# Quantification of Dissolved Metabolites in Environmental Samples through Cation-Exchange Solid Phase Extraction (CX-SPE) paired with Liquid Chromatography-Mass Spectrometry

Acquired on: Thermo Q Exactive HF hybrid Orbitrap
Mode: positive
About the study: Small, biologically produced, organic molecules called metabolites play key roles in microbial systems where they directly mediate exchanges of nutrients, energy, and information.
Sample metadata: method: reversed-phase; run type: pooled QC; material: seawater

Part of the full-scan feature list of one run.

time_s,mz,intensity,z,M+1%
37,102.034,8.7e7,-,-
37,122.547,1.6e7,-,-
37,109.522,9.8e5,-,-
38,143.040,2.5e8,1,4
38,130.008,1.1e8,-,-
38,199.030,7.8e7,1,6
38,171.035,4.9e7,1,5
38,167.013,4.5e7,1,4
38,164.067,4.1e7,1,5
38,102.013,3.8e7,-,-
38,215.994,3.0e7,1,3
38,125.986,2.4e7,-,-
38,176.013,2.3e7,-,-
38,148.019,2.1e7,1,2
38,190.979,1.9e7,-,-
38,180.951,1.8e7,-,-
38,153.033,1.6e7,1,6
38,182.948,1.6e7,1,8
38,97.992,1.4e7,-,-
38,222.961,1.1e7,-,-
38,110.009,1.1e7,1,11
38,192.062,1.1e7,-,-
38,141.051,1.1e7,-,-
38,192.976,1.1e7,1,15
38,118.065,1.1e7,1,7
38,194.966,1.0e7,-,-
38,111.039,5.6e6,-,-
38,196.962,5.3e6,-,-
38,152.039,5.1e6,-,-
38,124.044,4.8e6,-,-
38,149.953,4.7e6,-,-
38,165.068,4.5e6,-,-
38,111.021,3.9e6,-,-
38,208.039,3.8e6,-,-
38,262.050,3.6e6,-,-
38,237.988,3.5e6,-,-
38,162.984,3.2e6,-,-
38,255.938,3.2e6,-,-
38,216.994,3.1e6,-,-
38,174.034,2.9e6,-,-
38,263.988,2.7e6,-,-
38,265.983,2.6e6,-,-
38,169.046,2.3e6,-,-
38,221.977,2.3e6,-,-
38,172.956,2.2e6,-,-
38,147.031,2.1e6,-,-
38,154.990,2.0e6,-,-
38,127.045,2.0e6,-,-
38,186.943,1.9e6,-,-
38,328.946,1.9e6,-,-
38,274.993,1.9e6,-,-
38,223.974,1.8e6,-,-
38,180.574,1.8e6,-,-
38,330.942,1.8e6,-,-
38,272.998,1.7e6,-,-
38,102.510,1.7e6,-,-
38,160.007,1.6e6,-,-
38,218.990,1.5e6,-,-
38,116.977,1.5e6,-,-
38,152.042,1.5e6,-,-
38,219.987,1.4e6,-,-
38,194.059,1.3e6,-,-
38,113.964,1.3e6,-,-
38,139.988,1.2e6,-,-
38,356.941,1.2e6,-,-
38,305.964,1.1e6,-,-
38,239.984,1.1e6,-,-
38,125.045,1.1e6,-,-
38,294.931,1.1e6,-,-
38,296.928,1.0e6,-,-
38,331.963,9.7e5,-,-
38,103.508,8.9e5,-,-
38,278.027,8.7e5,-,-
38,152.033,8.6e5,-,-
38,188.564,7.8e5,-,-
38,124.038,7.7e5,-,-
38,131.534,7.2e5,-,-
38,104.507,6.9e5,-,-
38,159.000,6.8e5,-,-
38,233.960,1.7e7,1,10
38,182.033,1.3e7,1,6
38,141.006,1.1e7,-,-
38,128.019,9.0e6,-,-
38,161.006,5.4e6,-,-
38,159.017,3.1e6,1,12
38,143.997,2.6e6,-,-
38,274.986,2.1e6,-,-
38,240.927,2.1e6,-,-
38,249.937,1.8e6,-,-
38,254.987,1.6e6,-,-
38,189.001,1.5e6,-,-
38,156.984,1.4e6,-,-
38,255.954,1.4e6,-,-
38,391.284,1.4e6,-,-
38,276.982,1.3e6,-,-
38,290.964,1.3e6,-,-
38,174.957,1.2e6,-,-
38,214.928,1.1e6,-,-
38,256.984,9.6e5,-,-
38,205.965,9.3e5,-,-
38,198.011,9.1e5,-,-
38,186.028,7.8e5,-,-
38,222.485,6.7e5,-,-
38,99.980,6.6e5,-,-
38,244.958,7.5e5,-,-
39,168.966,2.3e6,-,-
39,292.785,1.6e6,1,12
39,350.744,1.0e6,1,12
39,234.826,9.0e5,-,-
39,290.788,9.0e5,-,-
39,164.921,7.7e5,-,-
39,232.829,6.7e5,-,-
40,256.821,4.7e6,-,-
40,254.824,3.5e6,-,-
40,314.780,2.7e6,-,-
40,198.862,2.7e6,-,-
40,196.865,2.6e6,-,-
40,138.907,2.3e6,-,-
40,258.818,2.1e6,-,-
40,372.738,1.8e6,-,-
40,316.777,1.8e6,-,-
40,312.782,1.7e6,-,-
40,140.904,1.5e6,-,-
40,374.735,1.4e6,-,-
40,430.697,1.2e6,-,-
40,432.694,1.2e6,-,-
40,370.741,9.2e5,-,-
40,200.859,8.4e5,-,-
40,183.965,7.9e5,-,-
40,207.985,7.3e5,-,-
40,198.001,6.8e5,-,-
40,206.894,2.3e6,-,-
40,208.891,1.6e6,-,-
40,96.922,1.4e6,-,-
40,264.853,8.6e5,-,-
40,266.850,8.6e5,-,-
40,324.808,6.5e5,-,-
40,216.923,5.6e6,-,-
40,226.952,3.3e6,-,-
40,90.977,2.0e6,-,-
40,218.920,1.8e6,-,-
40,158.964,1.7e6,-,-
41,233.913,2.0e6,-,-
41,198.957,1.6e6,-,-
41,366.820,1.5e6,-,-
41,185.042,8.4e5,-,-
41,250.903,6.1e6,-,-
41,236.072,4.5e6,1,10
41,243.942,3.3e6,-,-
41,308.862,3.1e6,-,-
41,393.839,2.9e6,-,-
41,260.932,2.8e6,-,-
41,165.926,2.5e6,-,-
41,310.859,1.9e6,-,-
41,175.954,1.8e6,-,-
41,252.900,1.8e6,-,-
41,395.836,1.8e6,-,-
41,478.817,1.5e6,-,-
41,318.891,1.3e6,-,-
41,563.795,1.2e6,-,-
41,480.814,1.0e6,-,-
41,328.919,9.8e5,-,-
41,403.868,9.4e5,-,-
41,266.877,7.3e5,-,-
41,167.923,7.1e5,-,-
41,335.881,8.1e6,-,-
41,420.858,7.6e6,-,-
41,505.836,6.7e6,-,-
41,590.814,5.3e6,-,-
41,337.878,2.4e6,-,-
41,422.855,2.2e6,-,-
41,507.833,1.9e6,-,-
41,345.909,1.8e6,-,-
41,521.810,1.6e6,-,-
41,168.025,1.5e6,1,12
41,592.810,1.5e6,-,-
41,436.832,1.4e6,-,-
41,351.855,1.3e6,-,-
41,430.887,1.1e6,-,-
41,648.772,1.0e6,1,42
41,523.807,6.7e5,-,-
41,608.784,6.4e5,-,-
41,818.728,6.3e5,1,71
41,107.967,4.0e7,-,-
41,675.791,2.2e6,-,-
41,760.769,1.5e6,-,-
41,606.788,1.4e6,-,-
41,425.883,1.1e6,-,-
41,845.746,1.1e6,-,-
41,340.905,1.0e6,-,-
41,148.993,8.0e5,-,-
41,510.861,7.9e5,-,-
41,677.788,7.0e5,-,-
41,776.743,7.0e5,-,-
41,691.765,6.9e5,-,-
42,362.900,3.9e7,1,0
42,277.922,3.8e7,-,-
42,447.877,2.6e7,-,-
42,192.944,2.1e7,-,-
42,532.855,1.7e7,-,-
